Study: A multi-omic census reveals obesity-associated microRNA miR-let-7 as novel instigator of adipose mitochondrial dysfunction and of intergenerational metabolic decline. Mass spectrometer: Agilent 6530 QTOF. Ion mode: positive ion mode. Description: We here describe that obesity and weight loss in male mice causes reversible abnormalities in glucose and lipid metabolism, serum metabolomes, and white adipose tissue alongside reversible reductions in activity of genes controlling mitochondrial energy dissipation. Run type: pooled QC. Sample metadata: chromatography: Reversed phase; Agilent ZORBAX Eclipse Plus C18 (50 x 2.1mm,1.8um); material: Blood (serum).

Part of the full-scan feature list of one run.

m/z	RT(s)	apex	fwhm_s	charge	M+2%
236.999	70	1.9e3	3	-	-
356.977	70	1.9e3	2	-	-
323.006	70	1.3e3	8	-	-
260.932	70	1.3e3	4	-	-
190.947	70	1.2e3	2	-	-
342.908	70	1.0e3	3	-	-
527.971	70	9.5e2	6	-	-
182.987	70	7.9e2	4	-	-
151.042	70	7.9e2	2	-	-
588.089	70	7.5e2	4	-	-
408.027	70	3.2e3	4	-	-
334.995	70	2.7e3	2	-	-
192.033	70	2.5e3	3	-	-
101.061	70	2.5e3	2	-	-
194.968	70	1.9e3	3	-	-
564.028	70	1.2e3	3	-	-
358.113	70	1.1e3	2	1	-
393.026	70	1.0e3	3	-	-
506.000	70	8.8e2	4	-	-
586.010	70	8.8e2	3	-	-
527.980	70	7.6e2	3	-	-
372.971	70	7.6e2	3	-	-
161.240	70	1.8e3	2	-	-
126.021	70	1.2e3	5	-	-
193.096	70	1.2e3	2	-	-
380.093	70	8.3e2	2	-	-
178.126	70	8.3e2	1	-	-
172.964	70	8.3e2	4	-	-
248.904	70	8.2e2	2	-	-
200.050	71	7.8e2	2	-	-
217.138	71	2.0e3	3	-	-
170.042	71	1.7e3	2	-	-
158.962	71	1.1e3	4	-	-
189.124	71	4.2e3	4	-	-
186.086	71	2.9e3	4	-	-
261.013	71	8.8e2	2	-	-
384.113	71	8.6e2	3	-	-
256.816	71	7.5e2	1	-	-
211.105	72	1.8e3	2	-	-
400.072	72	1.2e3	2	-	-
